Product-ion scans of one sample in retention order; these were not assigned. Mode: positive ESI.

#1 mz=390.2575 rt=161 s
(388.253; 16)
(373.232; 4)
(372.230; 21)
(371.226; 100)
(327.202; 4)
(283.175; 3)
(265.162; 2)
(221.136; 5)
(205.090; 2)
(177.110; 19)
(134.087; 3)
(133.084; 35)
(89.058; 36)

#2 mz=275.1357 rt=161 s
(275.136; 100)
(251.022; 7)
(250.031; 5)
(244.038; 5)
(234.012; 4)
(228.908; 4)
(202.101; 8)
(199.930; 6)
(188.069; 4)
(184.076; 9)
(178.086; 9)
(132.079; 12)
(130.084; 6)

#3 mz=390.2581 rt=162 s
(388.252; 15)
(373.231; 5)
(372.230; 20)
(371.226; 100)
(327.202; 3)
(283.174; 3)
(265.162; 2)
(221.137; 5)
(205.090; 4)
(177.110; 18)
(134.087; 2)
(133.084; 35)
(90.062; 2)
(89.058; 35)

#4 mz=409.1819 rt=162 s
(409.182; 63)
(407.188; 100)
(350.182; 3)
(349.181; 7)

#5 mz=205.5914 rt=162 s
(201.195; 4)
(195.050; 3)
(191.034; 3)
(189.041; 24)
(185.077; 3)
(183.076; 100)
(181.027; 3)
(177.044; 3)
(175.029; 4)
(169.033; 3)
(164.019; 3)
(163.025; 27)
(161.063; 52)
(158.115; 4)
(149.051; 3)
(148.057; 13)
(145.016; 12)
(143.001; 7)
(139.049; 37)
(126.043; 6)
(117.041; 3)
(114.079; 3)

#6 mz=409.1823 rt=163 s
(409.185; 13)
(407.187; 100)
(349.182; 11)

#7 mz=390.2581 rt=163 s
(388.253; 17)
(373.231; 4)
(372.229; 23)
(371.226; 100)
(327.201; 3)
(283.174; 3)
(265.164; 3)
(221.136; 6)
(177.110; 22)
(133.084; 37)
(89.058; 37)

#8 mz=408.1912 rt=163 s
(408.191; 100)
(351.187; 3)
(350.183; 11)
(349.182; 59)

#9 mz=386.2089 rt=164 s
(386.208; 4)
(372.230; 5)
(371.225; 100)
(339.202; 3)
(327.202; 2)
(283.173; 3)
(265.166; 2)
(235.116; 4)
(221.137; 7)
(191.089; 5)
(177.111; 24)
(175.094; 3)
(163.094; 3)
(147.064; 5)
(134.088; 3)
(133.084; 62)
(131.068; 6)
(103.036; 26)
(90.060; 4)
(89.058; 55)
(87.043; 4)

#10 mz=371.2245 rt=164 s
(371.226; 100)
(353.193; 2)
(327.201; 12)
(309.188; 3)
(283.174; 8)
(265.163; 4)
(243.930; 2)
(239.144; 8)
(221.136; 10)
(195.120; 3)
(178.117; 4)
(177.109; 48)
(175.090; 2)
(134.084; 3)
(133.084; 95)
(131.068; 2)
(107.071; 3)
(89.058; 90)
(87.041; 4)

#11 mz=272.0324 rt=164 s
(272.034; 4)
(158.005; 5)
(157.011; 7)
(156.009; 100)
(116.026; 4)
(108.042; 16)
(92.048; 17)

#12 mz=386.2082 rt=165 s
(371.225; 100)
(371.186; 8)
(368.201; 4)
(339.191; 3)
(327.200; 4)
(327.143; 4)
(320.202; 3)
(283.183; 8)
(257.160; 3)
(251.149; 4)
(244.050; 3)
(221.137; 3)
(178.108; 3)
(177.109; 39)
(175.092; 4)
(163.097; 5)
(134.088; 6)
(133.084; 56)
(131.069; 11)
(103.037; 31)
(89.058; 49)
(87.041; 4)

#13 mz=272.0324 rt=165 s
(272.032; 6)
(158.005; 4)
(157.012; 7)
(156.009; 100)
(116.025; 4)
(108.043; 13)
(92.048; 13)

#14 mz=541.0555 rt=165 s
(273.025; 8)
(272.029; 16)
(271.029; 100)
(158.008; 2)
(157.012; 5)
(156.010; 56)
(108.042; 3)

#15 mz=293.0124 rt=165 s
(293.011; 100)
(291.192; 4)
(291.158; 5)
(275.182; 5)
(223.090; 5)
(202.100; 5)
(193.134; 11)
(179.990; 6)
(156.006; 7)
(145.048; 17)
(101.058; 6)

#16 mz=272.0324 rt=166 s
(272.033; 5)
(158.005; 3)
(157.012; 6)
(156.009; 100)
(116.026; 4)
(108.042; 14)
(92.048; 10)

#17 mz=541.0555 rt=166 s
(273.026; 9)
(272.032; 16)
(271.030; 100)
(158.004; 4)
(156.009; 44)
(108.043; 4)

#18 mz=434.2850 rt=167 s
(432.279; 33)
(417.259; 5)
(416.256; 22)
(415.253; 100)
(371.225; 3)
(327.201; 3)
(265.164; 3)
(221.136; 6)
(177.110; 19)
(134.087; 2)
(133.084; 38)
(89.058; 37)

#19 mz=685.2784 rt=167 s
(417.258; 5)
(416.256; 16)
(415.253; 100)
(371.226; 6)
(327.193; 3)
(271.028; 9)
(265.170; 3)
(221.138; 3)
(177.108; 12)
(175.096; 2)
(157.015; 3)
(156.011; 4)
(133.082; 24)
(89.057; 19)

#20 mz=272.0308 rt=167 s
(272.032; 6)
(177.973; 4)
(158.005; 5)
(157.012; 6)
(156.009; 100)
(116.025; 3)
(108.043; 18)
(92.048; 12)

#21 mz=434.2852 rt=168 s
(432.280; 30)
(417.258; 5)
(416.256; 22)
(415.253; 100)
(371.227; 3)
(327.199; 4)
(265.163; 2)
(227.102; 3)
(221.136; 6)
(178.114; 2)
(177.110; 20)
(134.087; 2)
(133.084; 39)
(89.058; 34)

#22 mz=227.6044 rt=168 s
(224.025; 7)
(208.090; 7)
(207.053; 42)
(206.088; 6)
(205.091; 100)
(191.036; 6)
(189.042; 40)
(184.085; 6)
(183.076; 66)
(182.236; 7)
(180.097; 9)
(174.070; 5)
(163.025; 24)
(161.064; 81)
(159.031; 7)
(148.050; 5)
(145.016; 40)
(144.989; 5)
(139.051; 11)
(105.130; 6)
(100.989; 7)
(91.024; 5)

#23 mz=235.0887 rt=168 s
(235.089; 100)
(213.079; 19)
(212.084; 10)
(211.933; 13)
(208.070; 11)
(205.093; 13)
(188.064; 11)
(183.077; 16)
(181.067; 27)
(175.006; 11)
(169.044; 11)
(161.059; 12)
(159.046; 10)
(155.973; 11)
(150.990; 11)
(147.036; 33)
(139.056; 12)
(137.093; 13)
(135.114; 18)
(126.023; 12)
(101.058; 12)
(89.056; 12)

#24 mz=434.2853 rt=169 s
(432.280; 31)
(417.258; 5)
(416.256; 20)
(415.253; 100)
(371.224; 3)
(327.198; 3)
(265.164; 3)
(221.137; 7)
(177.110; 20)
(134.088; 3)
(133.084; 37)
(89.058; 36)

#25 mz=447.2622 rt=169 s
(447.261; 11)
(431.241; 4)
(430.236; 23)
(429.233; 100)
(411.212; 2)
(393.211; 20)
(383.223; 4)
(323.163; 2)
(279.141; 4)
(265.165; 3)
(235.116; 11)
(221.137; 6)
(191.090; 6)
(177.111; 21)
(175.096; 3)
(163.094; 3)
(147.064; 6)
(133.084; 30)
(131.067; 4)
(103.037; 32)
(89.058; 23)
(87.042; 8)

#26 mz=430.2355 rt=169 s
(430.235; 2)
(416.257; 12)
(415.253; 100)
(371.226; 2)
(327.202; 3)
(265.165; 3)
(221.136; 7)
(177.110; 17)
(147.064; 2)
(134.087; 3)
(133.084; 35)
(103.037; 9)
(89.058; 39)
(87.041; 3)

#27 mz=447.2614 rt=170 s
(447.264; 10)
(431.235; 4)
(430.234; 23)
(429.233; 100)
(411.226; 4)
(393.208; 18)
(385.202; 5)
(383.229; 5)
(323.166; 4)
(235.114; 11)
(221.138; 7)
(207.119; 5)
(191.088; 8)
(177.110; 13)
(175.098; 5)
(163.095; 5)
(147.066; 7)
(133.085; 36)
(131.067; 10)
(103.037; 36)
(89.058; 27)
(87.043; 6)

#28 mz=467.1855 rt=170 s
(467.189; 69)
(465.293; 5)
(465.195; 100)
(465.143; 9)
(465.078; 5)
(425.101; 5)
(408.194; 10)
(407.187; 48)
(405.655; 7)
(404.162; 5)
(352.137; 5)
(349.179; 5)
(337.042; 5)
(305.155; 4)
(281.063; 5)
(233.069; 6)
(207.052; 4)
(203.063; 4)
(175.050; 5)
(163.035; 5)
(127.009; 4)
(118.058; 5)

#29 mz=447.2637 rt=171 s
(447.261; 8)
(431.239; 8)
(430.232; 32)
(429.234; 100)
(411.222; 8)
(393.210; 9)
(385.207; 6)
(383.229; 12)
(327.197; 5)
(309.184; 4)
(295.179; 5)
(280.142; 4)
(235.117; 11)
(221.140; 6)
(191.087; 11)
(177.109; 6)
(175.095; 10)
(133.084; 33)
(131.067; 6)
(103.038; 53)
(89.057; 29)
(87.041; 7)

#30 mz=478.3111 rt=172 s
(478.312; 3)
(476.306; 51)
(461.284; 5)
(460.282; 21)
(459.279; 100)
(415.253; 3)
(371.227; 2)
(309.190; 2)
(265.162; 3)
(249.116; 3)
(221.137; 8)
(177.110; 24)
(134.087; 3)
(133.084; 44)
(89.059; 40)
(87.042; 2)

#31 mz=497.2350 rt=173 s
(497.237; 100)
(495.239; 23)
(494.755; 1)
(477.288; 1)
(477.109; 1)
(436.152; 1)
(410.237; 1)
(301.100; 1)
(297.145; 1)
(287.686; 1)
(277.090; 1)
(268.093; 1)
(262.156; 1)
(261.138; 1)
(226.084; 1)
(220.128; 1)
(219.091; 1)
(211.060; 1)
(175.060; 1)
(158.997; 1)
(117.061; 1)
(112.147; 1)

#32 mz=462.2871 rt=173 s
(460.282; 30)
(459.279; 35)
(416.254; 3)
(415.250; 3)
(371.225; 3)
(327.201; 2)
(309.190; 2)
(265.163; 4)
(222.141; 4)
(221.136; 12)
(178.113; 10)
(177.110; 42)
(134.087; 11)
(133.084; 95)
(131.067; 4)
(107.068; 2)
(90.062; 9)
(89.058; 100)
(87.043; 5)

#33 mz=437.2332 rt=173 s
(437.233; 100)
(435.222; 32)
(435.042; 10)
(392.002; 6)
(368.038; 9)
(353.058; 7)
(349.958; 6)
(309.067; 9)
(293.114; 8)
(291.198; 7)
(291.035; 9)
(286.191; 9)
(262.072; 10)
(261.146; 10)
(247.126; 10)
(237.014; 6)
(222.994; 6)
(213.038; 7)
(181.025; 9)
(139.110; 7)
(133.082; 9)
(109.026; 6)

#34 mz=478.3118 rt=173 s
(478.310; 3)
(476.306; 51)
(461.284; 5)
(460.283; 21)
(459.279; 100)
(415.253; 3)
(371.228; 3)
(309.190; 3)
(265.163; 5)
(249.116; 3)
(221.136; 8)
(177.110; 22)
(134.087; 3)
(133.084; 47)
(131.068; 2)
(90.061; 2)
(89.058; 44)
(87.042; 3)

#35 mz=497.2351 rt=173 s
(497.236; 72)
(495.241; 100)
(437.236; 10)

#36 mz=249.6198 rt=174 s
(234.068; 5)
(233.067; 47)
(227.103; 100)
(225.061; 6)
(208.058; 5)
(207.053; 35)
(205.089; 50)
(196.081; 15)
(189.041; 37)
(183.076; 20)
(175.055; 4)
(174.072; 7)
(163.025; 32)
(161.062; 46)
(148.057; 11)
(147.013; 7)
(145.014; 23)
(139.051; 14)
(125.033; 6)
(100.086; 4)
(89.058; 7)
(79.054; 8)

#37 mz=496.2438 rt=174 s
(496.244; 100)
(438.236; 8)
(437.235; 38)

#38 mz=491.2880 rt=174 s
(491.289; 22)
(475.267; 4)
(474.262; 18)
(473.258; 100)
(473.205; 3)
(455.241; 3)
(437.236; 25)
(323.167; 4)
(279.144; 5)
(265.167; 3)
(235.115; 12)
(221.135; 8)
(191.092; 9)
(177.111; 15)
(175.095; 5)
(147.063; 6)
(133.084; 37)
(131.070; 5)
(104.041; 3)
(103.037; 36)
(89.058; 30)
(87.042; 9)

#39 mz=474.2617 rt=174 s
(460.283; 16)
(459.279; 100)
(415.252; 2)
(371.228; 4)
(309.191; 3)
(265.164; 4)
(221.135; 6)
(177.110; 22)
(133.084; 37)
(103.037; 8)
(89.058; 31)
(87.043; 4)

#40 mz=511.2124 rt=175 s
(511.211; 100)
(509.220; 48)
(509.167; 4)
(465.190; 5)
(462.110; 4)
(453.105; 5)
(444.012; 4)
(410.974; 4)
(409.213; 5)
(392.191; 4)
(313.105; 4)
(300.200; 4)
(249.045; 4)
(245.026; 4)
(233.071; 5)
(215.045; 5)
(213.071; 5)
(189.045; 4)
(185.049; 4)
(164.064; 4)
(133.065; 4)
(122.094; 4)

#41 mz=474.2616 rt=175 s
(474.263; 2)
(460.282; 12)
(459.279; 100)
(415.251; 2)
(371.227; 2)
(265.162; 4)
(221.136; 9)
(191.089; 2)
(177.110; 21)
(175.094; 3)
(147.064; 3)
(134.090; 3)
(133.084; 48)
(131.067; 3)
(103.037; 15)
(89.058; 41)
(87.042; 6)

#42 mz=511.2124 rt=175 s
(511.212; 33)
(509.220; 100)
(491.023; 4)
(479.253; 3)
(474.022; 3)
(455.013; 3)
(452.228; 3)
(451.216; 10)
(448.148; 3)
(435.522; 3)
(433.174; 3)
(413.091; 3)
(410.206; 6)
(394.218; 4)
(367.095; 3)
(337.670; 5)
(334.855; 3)
(284.117; 3)
(257.045; 4)
(227.003; 3)
(213.052; 3)
(184.006; 3)

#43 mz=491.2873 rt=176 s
(491.286; 13)
(476.267; 3)
(475.261; 3)
(474.261; 19)
(473.260; 100)
(455.247; 3)
(437.234; 20)
(385.211; 4)
(283.172; 4)
(265.166; 5)
(235.115; 4)
(221.134; 4)
(207.119; 6)
(191.089; 4)
(178.115; 3)
(177.110; 17)
(175.093; 4)
(147.062; 6)
(133.084; 33)
(103.037; 29)
(89.058; 19)
(87.044; 11)

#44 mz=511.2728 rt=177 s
(511.273; 100)
(509.221; 67)
(509.110; 6)
(483.232; 7)
(452.217; 6)
(451.209; 9)
(431.120; 4)
(413.152; 5)
(408.224; 4)
(393.211; 4)
(354.115; 4)
(349.024; 4)
(341.937; 5)
(305.158; 6)
(291.102; 5)
(259.952; 5)
(258.034; 6)
(235.070; 6)
(233.030; 5)
(114.053; 5)
(89.058; 6)
(87.042; 5)

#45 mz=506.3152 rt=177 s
(504.310; 33)
(503.306; 56)
(460.283; 3)
(459.280; 6)
(415.251; 6)
(371.225; 4)
(327.200; 4)
(309.191; 6)
(283.176; 5)
(265.162; 4)
(239.148; 4)
(222.140; 4)
(221.137; 15)
(178.114; 12)
(177.110; 57)
(175.095; 5)
(134.088; 12)
(133.084; 100)
(131.068; 4)
(90.061; 6)
(89.058; 98)
(87.042; 9)

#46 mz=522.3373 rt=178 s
(522.338; 6)
(520.332; 96)
(505.312; 5)
(504.309; 24)
(503.305; 100)
(459.278; 3)
(415.252; 3)
(309.189; 3)
(271.129; 2)
(265.162; 3)
(221.137; 7)
(177.110; 21)
(134.088; 3)
(133.084; 36)
(89.058; 31)

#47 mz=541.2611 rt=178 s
(541.261; 100)
(539.266; 13)
(538.263; 1)
(536.875; 1)
(520.981; 1)
(495.242; 1)
(319.057; 1)
(282.147; 1)
(222.140; 1)
(207.059; 1)
(181.047; 1)
(176.956; 1)
(129.105; 1)

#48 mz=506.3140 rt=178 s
(504.309; 36)
(503.305; 69)
(460.279; 3)
(459.278; 6)
(415.253; 4)
(371.225; 2)
(353.217; 3)
(327.200; 2)
(309.188; 4)
(283.174; 3)
(265.162; 7)
(222.139; 4)
(221.137; 16)
(178.113; 10)
(177.110; 58)
(175.095; 4)
(134.088; 10)
(133.084; 100)
(131.068; 6)
(90.061; 7)
(89.058; 87)
(87.042; 8)

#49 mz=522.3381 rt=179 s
(522.337; 5)
(520.333; 100)
(505.312; 5)
(504.309; 22)
(503.306; 99)
(459.279; 3)
(353.215; 2)
(309.188; 4)
(265.163; 5)
(221.137; 7)
(177.110; 20)
(134.088; 3)
(133.084; 37)
(131.068; 2)
(89.058; 34)
(87.043; 2)

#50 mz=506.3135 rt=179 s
(504.309; 32)
(503.306; 55)
(459.279; 5)
(415.252; 3)
(371.227; 2)
(353.213; 2)
(327.200; 2)
(309.189; 5)
(283.175; 3)
(265.162; 6)
(222.141; 3)
(221.136; 13)
(178.114; 7)
(177.110; 53)
(175.094; 4)
(134.087; 10)
(133.084; 100)
(131.069; 6)
(107.069; 3)
(90.062; 7)
(89.058; 84)
(87.042; 8)

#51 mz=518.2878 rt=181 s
(518.286; 5)
(505.313; 3)
(504.310; 18)
(503.305; 100)
(415.254; 5)
(353.219; 3)
(323.175; 3)
(309.190; 4)
(265.161; 6)
(221.135; 9)
(219.122; 5)
(191.093; 5)
(178.116; 3)
(177.109; 35)
(175.095; 4)
(147.062; 3)
(134.087; 4)
(133.084; 61)
(131.067; 4)
(103.037; 22)
(89.058; 45)
(87.043; 4)

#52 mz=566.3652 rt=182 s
(566.366; 6)
(564.358; 100)
(549.339; 4)
(548.336; 17)
(547.332; 62)
(309.188; 2)
(265.162; 3)
(221.135; 4)
(177.110; 11)
(133.084; 23)
(89.058; 24)
(87.043; 2)

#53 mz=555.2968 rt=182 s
(555.298; 100)
(553.243; 60)
(540.259; 8)
(526.180; 5)
(517.679; 5)
(513.149; 7)
(497.233; 6)
(496.244; 11)
(493.130; 5)
(477.579; 6)
(435.222; 6)
(414.144; 9)
(403.023; 10)
(358.993; 5)
(349.066; 7)
(317.112; 5)
(287.076; 6)
(271.107; 5)
(269.069; 5)
(225.074; 6)
(175.066; 5)
(143.088; 8)

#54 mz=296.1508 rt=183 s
(296.151; 100)
(294.144; 69)
(274.047; 5)
(267.889; 6)
(245.109; 10)
(221.116; 5)
(217.088; 5)
(213.020; 7)
(211.033; 5)
(207.054; 6)
(197.081; 9)
(195.056; 5)
(177.080; 8)
(168.057; 5)
(166.022; 6)
(162.063; 5)
(153.000; 5)
(142.037; 6)
(133.086; 8)
(129.049; 7)
(120.045; 5)
(106.042; 9)

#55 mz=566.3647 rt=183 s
(566.364; 6)
(564.358; 100)
(549.337; 3)
(548.335; 17)
(547.332; 64)
(265.162; 3)
(221.136; 5)
(177.110; 12)
(133.084; 24)
(89.058; 22)
(87.043; 2)

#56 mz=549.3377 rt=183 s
(549.337; 6)
(547.332; 100)
(503.305; 5)
(459.280; 3)
(397.240; 3)
(371.224; 2)
(353.215; 4)
(327.198; 3)
(309.189; 7)
(283.173; 3)
(265.162; 7)
(221.136; 17)
(178.113; 4)
(177.110; 52)
(175.094; 4)
(134.087; 6)
(133.084; 79)
(131.069; 5)
(90.062; 3)
(89.058; 70)
(87.042; 7)

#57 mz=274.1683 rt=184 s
(274.171; 63)
(250.928; 8)
(239.141; 13)
(234.945; 12)
(189.052; 17)
(186.134; 12)
(177.115; 38)
(168.107; 31)
(158.976; 12)
(151.057; 14)
(146.089; 31)
(134.088; 12)
(133.084; 55)
(125.077; 14)
(124.079; 22)
(118.944; 12)
(105.064; 12)
(102.066; 31)
(97.099; 15)
(89.058; 100)
(80.052; 14)

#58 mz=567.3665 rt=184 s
(565.363; 44)
(564.359; 100)
(549.337; 6)
(548.335; 27)
(547.332; 74)
(309.190; 3)
(265.162; 3)
(221.135; 5)
(177.110; 19)
(134.088; 3)
(133.084; 48)
(131.069; 3)
(90.062; 2)
(89.058; 45)
(87.043; 4)

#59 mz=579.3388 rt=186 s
(579.339; 59)
(562.311; 22)
(561.309; 100)
(561.227; 4)
(526.289; 4)
(525.286; 36)
(515.299; 4)
(503.301; 4)
(323.164; 5)
(265.164; 4)
(235.112; 4)
(221.135; 6)
(191.089; 6)
(177.111; 15)
(175.096; 5)
(147.061; 17)
(134.086; 5)
(133.084; 37)
(131.072; 4)
(103.038; 34)
(89.058; 28)
(87.045; 9)

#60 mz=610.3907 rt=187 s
(610.390; 6)
(608.385; 100)
(593.363; 3)
(592.363; 12)
(591.359; 42)
(221.136; 3)
(177.110; 12)
(133.084; 31)
(131.067; 2)
(89.058; 26)
(87.043; 3)

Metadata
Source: Homo sapiens
Mass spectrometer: maXis
Study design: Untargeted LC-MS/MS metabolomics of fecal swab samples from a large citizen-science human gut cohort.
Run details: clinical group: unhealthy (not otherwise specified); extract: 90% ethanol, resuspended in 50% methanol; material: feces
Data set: AmericanGut3K dataset
Keywords: Fecal
